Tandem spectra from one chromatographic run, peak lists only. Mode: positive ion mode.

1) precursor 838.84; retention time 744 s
<p m="226.95" h="100.0"/> <p m="362.93" h="61.7"/> <p m="702.86" h="47.0"/> <p m="430.91" h="42.5"/> <p m="838.83" h="28.3"/> <p m="770.85" h="21.5"/> <p m="294.94" h="20.6"/> <p m="566.89" h="14.4"/> <p m="498.90" h="14.3"/> <p m="703.85" h="11.2"/> <p m="634.87" h="11.1"/> <p m="703.89" h="9.6"/> <p m="431.92" h="8.7"/> <p m="771.87" h="8.3"/> <p m="838.54" h="7.3"/> <p m="767.37" h="6.7"/> <p m="425.94" h="6.4"/> <p m="270.94" h="6.1"/> <p m="800.39" h="6.1"/> <p m="804.85" h="6.0"/> <p m="835.75" h="5.7"/> <p m="358.22" h="5.5"/> <p m="366.91" h="5.4"/> <p m="568.88" h="5.4"/> <p m="608.88" h="5.4"/> <p m="158.96" h="5.3"/> <p m="567.89" h="5.1"/> <p m="768.52" h="4.9"/> <p m="793.30" h="4.9"/> <p m="366.99" h="4.8"/> <p m="693.86" h="4.8"/> <p m="834.75" h="4.8"/> <p m="838.77" h="4.8"/> <p m="473.73" h="4.7"/> <p m="503.27" h="4.7"/> <p m="821.48" h="4.7"/>

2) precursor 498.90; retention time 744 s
<p m="226.95" h="100.0"/> <p m="158.97" h="29.2"/> <p m="362.93" h="20.8"/> <p m="294.94" h="7.8"/> <p m="227.95" h="6.4"/> <p m="496.54" h="6.4"/> <p m="496.81" h="5.7"/> <p m="431.91" h="5.6"/> <p m="228.96" h="5.6"/> <p m="363.93" h="4.5"/> <p m="227.06" h="4.4"/> <p m="158.82" h="4.3"/> <p m="90.98" h="4.1"/> <p m="227.00" h="4.0"/> <p m="430.91" h="4.0"/> <p m="204.08" h="3.9"/> <p m="495.56" h="3.9"/> <p m="460.47" h="3.8"/> <p m="51.38" h="3.6"/> <p m="227.02" h="3.4"/> <p m="476.96" h="3.4"/> <p m="200.03" h="3.3"/> <p m="290.93" h="3.3"/> <p m="455.14" h="3.3"/> <p m="496.31" h="3.3"/> <p m="498.51" h="3.3"/> <p m="168.99" h="3.1"/> <p m="252.88" h="3.1"/> <p m="497.32" h="3.0"/> <p m="481.04" h="2.9"/> <p m="498.89" h="2.8"/> <p m="499.30" h="2.0"/>

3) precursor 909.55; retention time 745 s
<p m="226.95" h="100.0"/> <p m="634.88" h="29.9"/> <p m="362.93" h="29.3"/> <p m="430.91" h="24.9"/> <p m="909.55" h="24.8"/> <p m="702.86" h="23.0"/> <p m="770.85" h="21.3"/> <p m="631.26" h="20.9"/> <p m="566.89" h="19.2"/> <p m="498.91" h="15.5"/> <p m="537.22" h="14.4"/> <p m="838.84" h="14.1"/> <p m="581.20" h="13.5"/> <p m="158.96" h="13.3"/> <p m="613.25" h="12.5"/> <p m="632.27" h="12.1"/> <p m="635.87" h="11.6"/> <p m="555.24" h="10.5"/> <p m="242.92" h="9.8"/> <p m="538.23" h="9.4"/> <p m="227.95" h="8.3"/> <p m="571.23" h="7.8"/> <p m="583.36" h="7.3"/> <p m="614.27" h="7.3"/> <p m="294.94" h="6.9"/> <p m="569.24" h="6.8"/> <p m="588.26" h="6.5"/> <p m="329.95" h="6.0"/> <p m="347.18" h="5.9"/> <p m="550.59" h="5.8"/> <p m="221.11" h="5.6"/> <p m="243.16" h="5.5"/> <p m="556.23" h="5.5"/> <p m="226.20" h="5.4"/> <p m="525.26" h="5.4"/> <p m="446.88" h="5.3"/>

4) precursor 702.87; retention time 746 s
<p m="226.95" h="100.0"/> <p m="430.92" h="88.4"/> <p m="362.92" h="56.8"/> <p m="158.96" h="30.5"/> <p m="498.90" h="22.7"/> <p m="566.89" h="12.9"/> <p m="634.87" h="10.9"/> <p m="431.92" h="10.6"/> <p m="294.94" h="10.1"/> <p m="363.93" h="7.5"/> <p m="499.91" h="6.1"/> <p m="157.00" h="5.5"/> <p m="353.09" h="5.3"/> <p m="431.06" h="5.3"/> <p m="404.95" h="5.2"/> <p m="634.92" h="5.2"/> <p m="90.97" h="5.0"/> <p m="197.06" h="5.0"/> <p m="357.09" h="5.0"/> <p m="357.91" h="5.0"/> <p m="158.02" h="4.9"/> <p m="242.92" h="4.8"/> <p m="228.96" h="4.6"/> <p m="500.92" h="4.6"/> <p m="702.74" h="4.6"/> <p m="570.38" h="4.5"/> <p m="700.53" h="4.5"/> <p m="430.75" h="4.3"/> <p m="700.08" h="4.3"/> <p m="174.95" h="4.0"/> <p m="230.94" h="4.0"/> <p m="359.35" h="4.0"/> <p m="641.06" h="4.0"/> <p m="193.27" h="3.9"/> <p m="434.07" h="3.9"/> <p m="227.95" h="3.8"/>

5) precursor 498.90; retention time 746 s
<p m="226.95" h="100.0"/> <p m="158.96" h="18.3"/> <p m="362.93" h="17.1"/> <p m="227.95" h="9.6"/> <p m="294.94" h="7.1"/> <p m="495.57" h="4.9"/> <p m="364.92" h="4.8"/> <p m="228.96" h="4.5"/> <p m="254.73" h="3.9"/> <p m="90.98" h="3.5"/> <p m="496.57" h="3.5"/> <p m="430.91" h="3.3"/> <p m="193.13" h="3.3"/> <p m="198.21" h="3.0"/> <p m="162.94" h="3.0"/> <p m="366.03" h="3.0"/> <p m="496.30" h="3.0"/> <p m="254.28" h="2.7"/> <p m="270.91" h="2.7"/> <p m="289.90" h="2.7"/> <p m="366.22" h="2.7"/> <p m="302.20" h="2.5"/> <p m="496.75" h="2.5"/> <p m="496.49" h="2.5"/> <p m="496.53" h="2.3"/> <p m="434.89" h="2.1"/> <p m="363.93" h="2.0"/>

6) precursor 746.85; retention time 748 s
<p m="709.38" h="100.0"/> <p m="746.84" h="41.2"/> <p m="710.38" h="31.6"/> <p m="226.95" h="20.6"/> <p m="711.38" h="17.9"/> <p m="472.90" h="17.4"/> <p m="744.83" h="16.0"/> <p m="490.39" h="14.9"/> <p m="362.92" h="14.0"/> <p m="337.94" h="9.6"/> <p m="430.92" h="9.6"/> <p m="729.57" h="9.6"/> <p m="498.90" h="9.4"/> <p m="709.50" h="9.2"/> <p m="90.98" h="8.7"/> <p m="270.97" h="8.5"/> <p m="557.84" h="8.5"/> <p m="645.84" h="8.3"/> <p m="651.87" h="8.3"/> <p m="301.14" h="8.2"/> <p m="200.95" h="8.0"/> <p m="265.14" h="8.0"/> <p m="540.92" h="8.0"/> <p m="344.10" h="7.8"/> <p m="675.54" h="7.5"/> <p m="135.06" h="7.3"/> <p m="601.48" h="7.3"/> <p m="381.30" h="7.1"/> <p m="618.59" h="7.1"/> <p m="283.08" h="6.9"/> <p m="533.87" h="6.9"/> <p m="711.47" h="6.9"/> <p m="238.12" h="6.8"/> <p m="566.88" h="6.6"/> <p m="677.43" h="6.6"/> <p m="692.43" h="6.6"/>

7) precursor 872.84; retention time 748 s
<p m="226.95" h="100.0"/> <p m="634.88" h="23.6"/> <p m="566.89" h="23.2"/> <p m="430.91" h="21.2"/> <p m="498.91" h="17.7"/> <p m="872.58" h="14.7"/> <p m="702.86" h="13.9"/> <p m="158.96" h="13.5"/> <p m="362.93" h="13.3"/> <p m="869.71" h="13.1"/> <p m="703.89" h="12.9"/> <p m="770.86" h="12.5"/> <p m="593.27" h="12.1"/> <p m="294.94" h="11.3"/> <p m="87.03" h="10.9"/> <p m="767.93" h="10.5"/> <p m="869.58" h="10.5"/> <p m="592.28" h="10.3"/> <p m="869.79" h="9.3"/> <p m="804.87" h="9.1"/> <p m="872.78" h="9.1"/> <p m="227.95" h="8.7"/> <p m="327.23" h="8.7"/> <p m="466.52" h="8.7"/> <p m="499.48" h="8.7"/> <p m="815.68" h="8.5"/> <p m="838.82" h="8.3"/> <p m="222.96" h="8.1"/> <p m="873.21" h="8.1"/> <p m="870.76" h="7.7"/> <p m="365.13" h="7.5"/> <p m="415.34" h="7.5"/> <p m="734.83" h="7.5"/> <p m="551.50" h="7.3"/> <p m="568.88" h="7.3"/> <p m="614.47" h="7.3"/>

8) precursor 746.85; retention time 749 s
<p m="709.38" h="100.0"/> <p m="746.85" h="30.0"/> <p m="710.38" h="21.7"/> <p m="226.95" h="20.3"/> <p m="711.38" h="16.7"/> <p m="744.82" h="9.5"/> <p m="693.34" h="9.1"/> <p m="271.78" h="7.8"/> <p m="362.92" h="7.5"/> <p m="694.33" h="7.0"/> <p m="743.78" h="7.0"/> <p m="251.08" h="6.4"/> <p m="712.37" h="6.4"/> <p m="746.64" h="6.4"/> <p m="158.97" h="6.3"/> <p m="200.95" h="6.3"/> <p m="675.52" h="6.3"/> <p m="472.90" h="6.1"/> <p m="523.46" h="6.1"/> <p m="194.21" h="6.0"/> <p m="702.86" h="6.0"/> <p m="423.68" h="5.7"/> <p m="634.87" h="5.4"/> <p m="687.22" h="5.4"/> <p m="564.60" h="5.3"/> <p m="680.95" h="5.2"/> <p m="716.44" h="5.2"/> <p m="270.98" h="5.0"/> <p m="542.99" h="5.0"/> <p m="610.91" h="5.0"/> <p m="615.09" h="5.0"/> <p m="680.42" h="4.9"/> <p m="684.13" h="4.9"/> <p m="709.17" h="4.9"/> <p m="498.89" h="4.7"/> <p m="430.92" h="4.5"/>

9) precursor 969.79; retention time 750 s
<p m="226.95" h="100.0"/> <p m="430.91" h="29.9"/> <p m="362.92" h="28.1"/> <p m="702.86" h="21.3"/> <p m="566.88" h="18.0"/> <p m="838.84" h="15.6"/> <p m="466.53" h="14.9"/> <p m="498.90" h="11.8"/> <p m="309.16" h="7.7"/> <p m="425.90" h="7.6"/> <p m="771.83" h="7.6"/> <p m="902.87" h="7.5"/> <p m="770.86" h="7.3"/> <p m="694.83" h="6.8"/> <p m="922.81" h="6.1"/> <p m="282.96" h="6.0"/> <p m="272.99" h="5.7"/> <p m="298.91" h="5.7"/> <p m="859.59" h="5.7"/> <p m="216.93" h="5.6"/> <p m="420.88" h="5.6"/> <p m="773.87" h="5.6"/> <p m="494.56" h="5.4"/> <p m="871.79" h="5.4"/> <p m="354.98" h="5.3"/> <p m="374.88" h="5.3"/> <p m="447.90" h="5.3"/> <p m="114.07" h="5.2"/> <p m="207.10" h="5.2"/> <p m="967.81" h="5.2"/> <p m="489.79" h="5.0"/> <p m="492.90" h="5.0"/> <p m="556.87" h="5.0"/> <p m="567.88" h="5.0"/> <p m="710.43" h="5.0"/> <p m="967.90" h="5.0"/>

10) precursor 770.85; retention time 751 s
<p m="226.95" h="100.0"/> <p m="498.90" h="54.6"/> <p m="362.93" h="39.5"/> <p m="430.92" h="38.3"/> <p m="566.89" h="36.3"/> <p m="158.97" h="32.8"/> <p m="634.88" h="16.4"/> <p m="702.86" h="10.2"/> <p m="227.95" h="8.6"/> <p m="263.13" h="8.4"/> <p m="294.94" h="7.5"/> <p m="770.88" h="7.3"/> <p m="499.90" h="7.0"/> <p m="431.92" h="6.9"/> <p m="770.84" h="6.0"/> <p m="287.16" h="5.9"/> <p m="770.56" h="5.3"/> <p m="520.58" h="5.0"/> <p m="694.83" h="4.9"/> <p m="678.78" h="4.7"/> <p m="90.98" h="4.6"/> <p m="364.94" h="4.6"/> <p m="200.95" h="4.5"/> <p m="158.99" h="4.3"/> <p m="227.04" h="4.3"/> <p m="448.91" h="4.3"/> <p m="568.89" h="4.3"/> <p m="635.86" h="4.3"/> <p m="642.19" h="4.2"/> <p m="361.26" h="4.1"/> <p m="498.99" h="4.1"/> <p m="73.83" h="4.0"/> <p m="228.96" h="4.0"/> <p m="566.97" h="4.0"/> <p m="264.13" h="3.9"/> <p m="582.86" h="3.9"/>

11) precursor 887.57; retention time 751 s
<p m="591.27" h="100.0"/> <p m="887.57" h="90.7"/> <p m="609.27" h="48.1"/> <p m="592.27" h="43.9"/> <p m="531.24" h="26.7"/> <p m="610.27" h="24.7"/> <p m="549.25" h="23.5"/> <p m="608.26" h="22.2"/> <p m="559.24" h="18.5"/> <p m="532.24" h="17.7"/> <p m="573.24" h="14.4"/> <p m="548.24" h="13.9"/> <p m="226.95" h="13.5"/> <p m="560.24" h="11.9"/> <p m="536.24" h="11.8"/> <p m="503.25" h="11.0"/> <p m="593.27" h="9.9"/> <p m="887.34" h="9.3"/> <p m="611.28" h="9.2"/> <p m="869.56" h="9.2"/> <p m="521.24" h="8.4"/> <p m="486.21" h="7.8"/> <p m="550.24" h="7.7"/> <p m="551.25" h="7.7"/> <p m="498.91" h="7.6"/> <p m="477.26" h="7.1"/> <p m="467.22" h="7.0"/> <p m="634.96" h="7.0"/> <p m="459.22" h="6.9"/> <p m="430.91" h="6.4"/> <p m="504.24" h="6.0"/> <p m="515.24" h="6.0"/> <p m="702.87" h="6.0"/> <p m="885.75" h="5.7"/> <p m="227.95" h="5.5"/> <p m="349.31" h="5.5"/>

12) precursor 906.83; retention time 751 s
<p m="631.25" h="100.0"/> <p m="226.95" h="84.6"/> <p m="362.93" h="60.6"/> <p m="430.92" h="46.8"/> <p m="632.26" h="44.7"/> <p m="770.86" h="32.9"/> <p m="294.94" h="31.6"/> <p m="838.84" h="28.5"/> <p m="634.88" h="28.1"/> <p m="702.87" h="27.0"/> <p m="906.83" h="24.4"/> <p m="431.91" h="19.1"/> <p m="566.89" h="17.7"/> <p m="498.90" h="16.6"/> <p m="158.97" h="16.2"/> <p m="839.34" h="12.3"/> <p m="613.24" h="11.4"/> <p m="588.27" h="10.9"/> <p m="251.50" h="10.6"/> <p m="633.26" h="10.4"/> <p m="555.24" h="10.1"/> <p m="569.24" h="10.1"/> <p m="581.22" h="9.9"/> <p m="703.88" h="9.7"/> <p m="849.50" h="9.4"/> <p m="206.63" h="8.9"/> <p m="437.20" h="8.4"/> <p m="432.94" h="7.8"/> <p m="421.95" h="7.7"/> <p m="733.90" h="7.7"/> <p m="176.98" h="7.5"/> <p m="839.85" h="7.5"/> <p m="557.23" h="7.3"/> <p m="840.83" h="7.3"/> <p m="513.24" h="7.0"/> <p m="627.27" h="7.0"/>

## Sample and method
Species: Cyanobacteria
MS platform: maXis
Study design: A library of chromatographic fractions from cyanobacteria collections was profiled by LC-MS/MS for molecular networking and natural product discovery. Runs are plate-well fractions plus DMSO and solvent blanks; no treatment comparison is designed.
Preparation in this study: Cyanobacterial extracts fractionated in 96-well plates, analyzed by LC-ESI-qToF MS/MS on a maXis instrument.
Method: LC-ESI-qToF MS/MS, maXis
Project: Cyanobacteria
Accession: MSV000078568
